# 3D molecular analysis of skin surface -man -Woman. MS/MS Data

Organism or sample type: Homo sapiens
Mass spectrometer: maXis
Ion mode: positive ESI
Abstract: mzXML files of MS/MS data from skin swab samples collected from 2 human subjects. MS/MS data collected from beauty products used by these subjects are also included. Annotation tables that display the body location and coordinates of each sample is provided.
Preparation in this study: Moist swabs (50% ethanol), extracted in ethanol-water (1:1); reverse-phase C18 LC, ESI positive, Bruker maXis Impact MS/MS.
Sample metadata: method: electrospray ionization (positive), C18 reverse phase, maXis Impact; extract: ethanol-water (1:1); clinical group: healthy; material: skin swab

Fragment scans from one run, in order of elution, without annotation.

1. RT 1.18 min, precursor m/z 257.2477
VS (>50%): [257.248]
S (20-50%): [109.100, 219.207, 133.099, 195.095, 144.993, 172.898, 201.183, 254.737, 237.221, 161.132, 145.120, 216.197, 181.216]

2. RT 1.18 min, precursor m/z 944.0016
VS (>50%): [943.992]
S (20-50%): [306.861, 331.946, 623.965, 602.678, 712.430, 624.244, 265.062, 344.135, 419.161, 722.575, 328.150, 670.541, 703.138]

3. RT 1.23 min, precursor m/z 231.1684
VS (>50%): [229.118]
S (20-50%): [183.109, 118.088, 229.157]
M (5-20%): [201.121, 117.931, 213.075, 132.102, 192.980, 191.972, 199.097, 145.000, 188.973, 160.000]

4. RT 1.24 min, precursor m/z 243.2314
VS (>50%): [183.095]
S (20-50%): [171.126, 163.157, 98.056, 204.927, 243.228, 163.056, 222.045, 168.977, 227.029, 126.954, 182.088, 210.090, 90.964]

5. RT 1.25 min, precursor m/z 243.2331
VS (>50%): [183.095]
S (20-50%): [211.127, 201.189, 241.063, 107.082, 167.140, 186.992, 226.978, 110.975, 229.125, 204.002, 128.944, 184.106, 225.155]

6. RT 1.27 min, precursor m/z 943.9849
VS (>50%): [943.995]
S (20-50%): [339.084, 833.028, 583.707, 686.190, 688.987, 715.515, 615.128, 871.495, 470.044, 524.971, 659.997, 417.871, 596.893]

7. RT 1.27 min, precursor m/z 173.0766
VS (>50%): [173.078]
S (20-50%): [155.100, 156.102, 164.059, 139.009, 116.089, 159.073, 127.073, 128.985]
W (<5%): [120.938]

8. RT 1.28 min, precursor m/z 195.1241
VS (>50%): [114.063, 182.087, 151.034, 98.058, 148.035, 136.075, 154.970, 168.920, 159.078]
S (20-50%): [151.083, 179.065]
M (5-20%): [154.198, 175.189]

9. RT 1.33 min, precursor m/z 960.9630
VS (>50%): [746.693, 856.577, 918.474, 672.361, 822.607, 704.955, 803.014, 894.018, 857.469, 832.604, 797.115, 775.539, 958.067, 673.931]

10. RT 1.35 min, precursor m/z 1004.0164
VS (>50%): [943.979]
S (20-50%): [226.139, 944.987, 481.007, 626.085, 399.024, 799.825, 741.453, 265.139, 478.518, 884.942, 594.969, 820.952, 823.371]

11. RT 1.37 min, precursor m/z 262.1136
VS (>50%): [132.100]
S (20-50%): [244.117, 245.124, 198.110, 117.061, 132.075, 205.029, 209.035, 245.091, 200.117, 215.139, 243.144]
M (5-20%): [239.921, 229.036]

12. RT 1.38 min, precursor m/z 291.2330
VS (>50%): [160.130, 175.077, 233.105, 141.108, 255.147, 112.110, 277.120, 87.061]
S (20-50%): [159.025, 188.104, 215.063, 161.143, 243.135]

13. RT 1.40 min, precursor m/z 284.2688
VS (>50%): [243.233, 133.104, 130.997, 265.253, 252.212, 103.023, 268.113, 269.167, 248.248, 247.255, 258.247, 231.092, 247.227, 225.215]

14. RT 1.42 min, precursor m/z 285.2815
VS (>50%): [198.979, 225.107, 283.141, 103.070, 243.231, 229.148, 239.145, 166.936, 165.157, 242.971, 249.143, 239.937, 265.276, 283.176]

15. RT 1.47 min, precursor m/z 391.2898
VS (>50%): [149.021, 261.168]
S (20-50%): [245.135, 318.154, 107.087, 275.089, 265.957, 325.136, 373.201, 251.044, 334.268, 350.164, 271.169, 307.143]

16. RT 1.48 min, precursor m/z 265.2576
VS (>50%): [221.026, 263.147, 123.119, 263.095, 165.940, 246.105, 247.089, 265.256, 177.010, 133.828]
S (20-50%): [223.212, 230.780]

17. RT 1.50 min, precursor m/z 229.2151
VS (>50%): [188.003, 128.985, 141.958, 113.965, 116.068, 209.162, 121.107, 179.999, 189.134, 181.084, 209.190, 186.951, 204.952, 187.948]

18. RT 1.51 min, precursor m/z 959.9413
VS (>50%): [849.144, 768.815, 467.825, 620.094, 844.025, 294.954, 399.939, 699.865, 763.856, 603.867, 618.039, 909.353, 266.145, 472.910]

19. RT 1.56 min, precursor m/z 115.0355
VS (>50%): [114.051]
S (20-50%): [114.089]
M (5-20%): [113.968]

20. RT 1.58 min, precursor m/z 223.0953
VS (>50%): [223.095, 182.959]
S (20-50%): [200.977, 221.100, 188.104, 111.981, 163.842, 142.977, 174.990]

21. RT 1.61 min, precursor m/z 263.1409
VS (>50%): [261.144, 261.126, 263.137]
S (20-50%): [133.992, 205.997, 198.118, 237.036, 245.119, 173.899, 147.064, 246.011, 261.131, 226.942, 170.970]

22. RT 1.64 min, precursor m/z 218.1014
VS (>50%): [198.067, 174.987, 214.078, 168.915, 169.904, 197.094, 157.083, 194.940]
M (5-20%): [90.048]

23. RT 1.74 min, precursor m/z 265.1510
VS (>50%): [237.026, 123.084]
S (20-50%): [259.047, 120.075, 121.081, 225.101, 206.102, 239.167, 247.092, 263.130, 114.051, 200.084, 263.082, 173.063]

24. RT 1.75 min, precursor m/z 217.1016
VS (>50%): [217.102, 157.121, 193.019]
S (20-50%): [133.099, 183.099, 170.052, 144.086, 166.079]
W (<5%): [164.191]

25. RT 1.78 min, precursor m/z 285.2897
VS (>50%): [283.150, 223.095, 257.269, 131.100, 190.000, 109.104]
S (20-50%): [229.151, 151.007, 229.190, 225.099, 227.986, 193.994, 225.030, 110.843]

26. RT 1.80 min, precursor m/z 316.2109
VS (>50%): [316.212]
S (20-50%): [254.213, 132.100, 175.151, 155.077, 239.152, 217.123, 237.226, 243.958, 139.073, 216.119, 149.010, 223.099, 152.055]

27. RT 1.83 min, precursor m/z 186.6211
VS (>50%): [100.991, 185.113, 147.973]
S (20-50%): [142.989, 170.016, 185.075, 163.934, 116.968, 95.020, 114.969, 168.106, 153.088, 113.961, 167.106]

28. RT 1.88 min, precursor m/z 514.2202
VS (>50%): [514.219, 471.176, 440.676, 496.193, 218.124, 326.142]
S (20-50%): [458.143, 310.901, 443.032, 479.193, 506.214, 227.005, 227.101, 232.122]

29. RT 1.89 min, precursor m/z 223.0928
VS (>50%): [223.094]
M (5-20%): [189.136, 185.102, 130.997, 153.970, 203.987, 178.126, 221.189, 75.054, 141.960, 171.037, 211.905, 136.112, 176.029]

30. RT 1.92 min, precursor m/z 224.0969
VS (>50%): [222.102, 213.118, 203.059, 161.909, 212.102, 144.959, 222.069, 154.950, 183.093, 159.967, 204.110, 105.063, 207.141]
S (20-50%): [191.099]

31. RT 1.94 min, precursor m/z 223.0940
VS (>50%): [223.095]
M (5-20%): [182.992, 133.904, 207.058, 163.071, 203.076, 205.089, 177.001, 95.086, 151.075, 141.959, 143.959, 157.973, 165.083]

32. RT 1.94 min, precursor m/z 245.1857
VS (>50%): [230.131, 111.128, 208.168, 97.064, 222.075, 204.147, 226.022, 229.118, 245.185, 226.082, 183.096, 243.229, 183.059, 227.176]

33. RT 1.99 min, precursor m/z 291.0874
VS (>50%): [139.038, 160.128, 123.041, 147.044, 207.067, 153.105, 111.045, 161.065, 181.042, 144.823, 78.897, 137.054, 97.064, 119.046]

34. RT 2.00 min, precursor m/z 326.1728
VS (>50%): [285.280, 267.127]
S (20-50%): [216.045, 297.118, 143.025, 318.200, 93.070, 282.791, 311.199, 163.002, 303.281, 110.069, 229.166, 293.111]

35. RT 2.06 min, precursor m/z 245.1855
VS (>50%): [245.186]
S (20-50%): [225.108, 127.041, 132.106, 225.182, 239.051, 125.097, 232.186, 132.077, 188.104, 243.039, 177.129, 200.044, 239.231]

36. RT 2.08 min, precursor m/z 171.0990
VS (>50%): [153.056, 126.029, 141.052, 171.101, 169.049, 155.104, 111.006]
M (5-20%): [132.888]

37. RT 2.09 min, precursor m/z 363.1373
VS (>50%): [167.069, 181.047, 358.172, 359.703, 358.432, 168.119, 361.203, 250.089, 175.119, 345.107, 185.084, 179.089, 303.135, 86.864]

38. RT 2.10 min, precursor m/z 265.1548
VS (>50%): [265.151, 221.026, 166.087, 176.029, 120.081, 201.135, 209.986, 102.056]
S (20-50%): [259.066, 246.936, 123.082, 218.142, 222.046, 227.070]

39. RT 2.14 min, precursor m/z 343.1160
VS (>50%): [185.085, 322.908, 138.972, 343.116, 116.074, 119.152, 248.151, 283.179, 271.169, 155.002, 163.038]
S (20-50%): [317.090, 137.057, 327.095]

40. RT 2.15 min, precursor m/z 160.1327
VS (>50%): [160.131]
S (20-50%): [97.970]
M (5-20%): [141.953, 125.985, 142.003]

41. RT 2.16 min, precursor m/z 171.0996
VS (>50%): [171.099]
S (20-50%): [122.075]

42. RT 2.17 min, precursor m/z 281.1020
VS (>50%): [124.997, 187.106, 236.059, 235.091, 247.136, 279.125, 116.090, 177.050, 102.092, 163.980, 195.076, 164.079, 231.019, 239.090]

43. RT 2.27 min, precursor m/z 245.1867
VS (>50%): [245.184, 197.130, 198.133]
S (20-50%): [243.131, 132.103, 120.075, 199.177, 153.091, 109.064]
M (5-20%): [201.059, 242.180, 128.949, 243.162, 171.121]

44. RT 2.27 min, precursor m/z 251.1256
VS (>50%): [251.128]
M (5-20%): [231.128, 115.075, 123.115, 196.109, 122.103, 142.908, 169.155, 115.050, 116.983, 222.078, 162.005, 166.058, 248.110]

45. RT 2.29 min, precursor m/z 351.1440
VS (>50%): [349.184]
S (20-50%): [136.071, 334.228, 225.780, 345.410, 351.143, 111.042, 153.857, 214.017, 204.079, 259.066, 187.066, 305.085, 100.019]

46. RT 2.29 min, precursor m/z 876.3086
VS (>50%): [501.159]
S (20-50%): [402.187, 769.196, 125.066, 251.113, 873.059, 184.989, 334.359]
M (5-20%): [532.192, 751.896, 761.790, 776.688, 851.158, 431.103]

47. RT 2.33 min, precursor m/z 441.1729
VS (>50%): [441.171]
M (5-20%): [269.128, 404.933, 437.244, 259.063, 393.122, 230.125, 197.122, 244.135, 291.054, 347.804, 417.163, 209.024, 283.685]

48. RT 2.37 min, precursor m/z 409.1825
VS (>50%): [406.689, 364.099, 380.006, 406.232, 326.174, 324.153, 403.401, 241.156, 349.997, 376.773, 133.055, 163.086, 400.727, 110.069]

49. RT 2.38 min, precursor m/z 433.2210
VS (>50%): [430.190, 417.180, 302.132, 171.115, 431.707, 219.060, 201.121, 206.994, 249.092, 362.161, 119.081, 395.015, 130.042, 253.123]

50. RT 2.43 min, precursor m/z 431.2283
VS (>50%): [389.199, 249.121, 141.108, 417.973, 392.921, 411.928, 429.237, 219.057, 193.091, 355.056, 162.064, 219.131, 269.137, 270.013]

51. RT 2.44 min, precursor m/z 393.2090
VS (>50%): [393.209]
S (20-50%): [182.075, 183.115, 110.073]
M (5-20%): [349.122, 384.153, 379.219, 321.850, 225.060, 228.134, 267.146, 132.034, 207.103, 235.195]

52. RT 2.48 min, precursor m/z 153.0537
VS (>50%): [153.053]
S (20-50%): [125.059, 151.078, 96.086]

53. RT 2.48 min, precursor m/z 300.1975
VS (>50%): [300.197, 257.249, 193.137]
S (20-50%): [155.082, 102.094, 286.128, 159.086, 265.133, 285.114, 114.049, 257.135, 123.040, 261.127, 119.050]

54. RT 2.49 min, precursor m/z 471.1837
VS (>50%): [471.184]
S (20-50%): [469.160]
M (5-20%): [284.153, 309.954, 463.003, 347.967, 191.066, 283.110, 147.972, 265.147, 317.122, 243.089, 461.557, 134.031]

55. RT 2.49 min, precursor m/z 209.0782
VS (>50%): [209.082]
S (20-50%): [173.032, 194.113]
M (5-20%): [117.930, 150.098, 125.987, 151.078, 106.037, 117.072, 134.098, 120.877, 192.941, 144.966, 149.064]

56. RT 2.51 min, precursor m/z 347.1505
VS (>50%): [153.053, 211.078, 257.106, 302.110, 269.111, 301.103, 194.078, 246.139, 284.108, 236.083, 163.070, 299.050, 138.058, 157.063]

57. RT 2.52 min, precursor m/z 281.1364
VS (>50%): [281.139, 279.168]
S (20-50%): [159.042, 279.117, 231.234, 177.010, 161.100, 265.146, 159.080, 201.107, 225.143]
M (5-20%): [120.080, 230.119, 203.014]

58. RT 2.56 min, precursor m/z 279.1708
VS (>50%): [243.092, 177.068, 190.989, 122.082, 166.083, 199.125, 130.060, 250.080, 251.091, 177.105, 192.047, 120.080, 261.120, 148.052]

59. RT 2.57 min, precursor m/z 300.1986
VS (>50%): [300.196]
S (20-50%): [193.132, 258.243, 145.096, 285.149, 107.095, 287.813, 178.128, 288.083, 181.050, 278.075]
M (5-20%): [173.126, 239.743, 157.061]

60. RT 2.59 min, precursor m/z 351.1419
VS (>50%): [351.140]
S (20-50%): [233.041, 204.084, 143.020, 266.080, 287.044, 349.241, 242.120, 290.168]
M (5-20%): [107.052, 134.044, 210.087, 251.160, 160.131]

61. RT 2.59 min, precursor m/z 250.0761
VS (>50%): [250.077, 215.126]
S (20-50%): [230.043, 211.014, 248.164, 174.130, 160.973, 193.201, 213.101, 215.884, 130.085, 194.990, 219.078, 178.071]

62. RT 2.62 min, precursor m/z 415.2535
VS (>50%): [415.254, 221.137, 177.111, 159.110, 374.887, 410.201, 189.088]
S (20-50%): [169.127, 136.075, 346.213, 277.030, 380.138, 131.070, 245.094]

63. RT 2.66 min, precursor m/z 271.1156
VS (>50%): [271.114]
S (20-50%): [229.220, 253.099, 142.960]
M (5-20%): [81.056, 211.104, 211.083, 269.180, 170.065, 205.035, 121.993, 151.117, 103.072, 168.057]

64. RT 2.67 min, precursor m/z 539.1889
VS (>50%): [539.185]
S (20-50%): [181.051, 530.998, 537.586, 536.037, 420.691, 476.035, 229.051, 104.050, 175.069, 532.504, 345.706, 496.871, 505.600]

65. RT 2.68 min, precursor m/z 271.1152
VS (>50%): [271.113]
S (20-50%): [158.068, 268.283, 151.072, 250.026, 248.016, 209.024, 229.154, 203.067]
M (5-20%): [154.807, 213.170, 232.013, 217.097, 237.100]

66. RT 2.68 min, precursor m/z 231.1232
VS (>50%): [231.124, 160.131]
S (20-50%): [158.088, 175.116, 139.075, 229.093, 161.965, 192.099, 103.055, 190.962, 228.883, 186.122, 208.012, 185.124]

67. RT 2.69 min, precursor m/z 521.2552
VS (>50%): [521.256]
S (20-50%): [112.091, 460.207, 171.063, 446.242, 510.885, 500.257, 349.200, 207.092, 344.139, 356.415, 484.063, 321.011, 194.138]

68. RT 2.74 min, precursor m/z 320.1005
VS (>50%): [318.179]
S (20-50%): [301.157, 132.079, 283.153]
M (5-20%): [126.065, 298.090, 145.091, 199.060, 243.135, 144.075, 160.131, 133.081, 168.079, 265.126]

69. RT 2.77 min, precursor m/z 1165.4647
VS (>50%): [249.113, 267.124]
S (20-50%): [268.129]
M (5-20%): [187.073, 1163.794, 766.129, 472.680, 900.456, 1163.000, 510.242, 605.223, 250.114, 439.281, 789.205]

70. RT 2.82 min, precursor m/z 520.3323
VS (>50%): [503.303, 520.335]
S (20-50%): [504.309, 219.101, 177.107]
M (5-20%): [133.087, 221.134, 265.164, 309.191, 459.050, 516.741, 498.494, 459.937, 156.117]

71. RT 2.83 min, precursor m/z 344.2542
VS (>50%): [213.162, 181.049, 185.164, 299.077]
S (20-50%): [183.111, 312.081, 275.707, 324.160, 301.090, 95.041, 308.082, 163.076, 327.080, 182.058]

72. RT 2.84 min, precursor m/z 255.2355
VS (>50%): [219.207, 253.103, 119.087, 141.143, 238.112, 239.201, 220.148, 255.233, 200.171, 167.104, 213.182, 239.160, 145.017, 181.017]

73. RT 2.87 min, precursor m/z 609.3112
VS (>50%): [609.306]
M (5-20%): [607.241, 579.071, 558.270, 261.046, 323.183, 564.149, 503.128, 203.086, 430.210, 574.577, 605.300, 204.983, 125.072]

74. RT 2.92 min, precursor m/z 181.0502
VS (>50%): [181.050]
S (20-50%): [152.036, 170.112, 126.031, 141.956, 106.057, 179.113, 123.042]
M (5-20%): [138.030, 153.051, 162.972, 108.021, 95.012, 117.885]

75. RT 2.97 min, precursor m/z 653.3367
VS (>50%): [591.355, 314.103, 599.599, 344.114, 471.150, 512.128, 582.131, 593.063, 443.170, 617.163, 367.172, 562.067, 181.054, 151.035]

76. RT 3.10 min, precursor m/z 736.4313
VS (>50%): [719.393, 736.441, 511.650, 734.247, 156.076, 224.048, 114.099, 301.159, 545.287, 685.585, 669.701, 216.124, 265.104, 732.851]

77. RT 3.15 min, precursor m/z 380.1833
VS (>50%): [171.104, 108.088, 211.090, 191.117, 172.105, 87.046, 248.140]
S (20-50%): [239.114, 185.107, 225.075, 185.083, 191.077, 177.117, 220.163]

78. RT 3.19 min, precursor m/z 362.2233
VS (>50%): [359.740, 359.661, 330.092, 360.222, 345.069, 201.118, 249.190, 343.205, 147.044, 232.076, 324.196, 105.041, 167.075, 221.141]

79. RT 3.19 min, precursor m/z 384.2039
VS (>50%): [384.206]
S (20-50%): [157.063, 373.211, 374.220, 381.191, 158.075, 334.100, 353.112, 365.165, 381.233, 167.083, 261.107, 121.100, 378.250]

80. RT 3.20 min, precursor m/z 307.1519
VS (>50%): [307.152]
M (5-20%): [249.117, 305.138, 289.071]
W (<5%): [219.794, 252.177, 268.110, 269.242, 109.100, 180.039, 179.039, 210.965, 246.045, 264.116]

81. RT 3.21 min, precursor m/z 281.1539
VS (>50%): [268.096, 207.112, 193.027, 150.101, 144.052, 134.065, 161.132, 170.060, 130.854, 175.027, 241.221]
S (20-50%): [145.060, 139.026, 255.211]

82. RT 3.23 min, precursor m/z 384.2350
VS (>50%): [221.136, 199.124, 124.084, 177.116, 384.234, 382.212]
S (20-50%): [382.168, 381.185, 279.188, 369.121, 265.175, 374.686, 325.168, 118.088]

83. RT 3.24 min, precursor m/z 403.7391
VS (>50%): [395.230]
S (20-50%): [403.738, 395.732, 385.844, 385.235, 135.118, 263.144, 396.232, 264.052, 232.125, 266.074, 356.115, 401.219, 267.166]

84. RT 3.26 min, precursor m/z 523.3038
VS (>50%): [521.784, 323.992, 312.148, 106.000, 367.185, 519.250, 365.094, 479.276, 396.051, 283.099, 261.168, 398.074, 428.248, 207.106]

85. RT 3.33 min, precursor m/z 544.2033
VS (>50%): [181.049]
S (20-50%): [343.108, 185.080]
M (5-20%): [538.810, 199.061, 496.202, 168.075, 335.087, 293.101, 337.108, 475.775, 505.238, 142.119, 163.041]

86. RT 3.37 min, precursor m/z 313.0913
VS (>50%): [311.220, 279.134, 228.106, 151.035, 311.180, 93.070, 185.105, 311.125, 267.162, 293.176, 219.110, 181.042, 296.172, 276.762]

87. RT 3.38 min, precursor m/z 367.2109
VS (>50%): [367.207, 365.195]
S (20-50%): [365.223, 251.121, 365.141, 340.739, 306.174]
M (5-20%): [337.137, 252.126, 132.004, 349.208, 211.040, 193.091, 319.181]

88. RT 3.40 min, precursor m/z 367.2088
VS (>50%): [367.207]
S (20-50%): [309.168, 251.125, 293.138]
M (5-20%): [308.173, 159.083, 146.090, 231.095, 269.114, 310.140, 323.194, 131.077, 331.196, 350.205]

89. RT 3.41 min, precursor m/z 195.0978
VS (>50%): [195.099]
S (20-50%): [176.074, 133.092, 193.149, 134.086, 135.083, 137.120, 128.987, 169.059, 131.006, 165.843]
M (5-20%): [151.048]

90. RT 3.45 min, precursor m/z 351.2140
VS (>50%): [351.213]
S (20-50%): [293.134, 349.114, 187.120, 191.074, 109.102, 195.093, 277.100, 131.047, 245.019, 171.102, 233.093]
M (5-20%): [304.123, 307.904]

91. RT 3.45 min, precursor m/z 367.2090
VS (>50%): [367.207]
S (20-50%): [365.196, 251.124, 309.168]
M (5-20%): [321.097, 267.156, 347.106, 233.120, 204.079, 349.193, 357.713, 252.124, 111.082, 265.139]
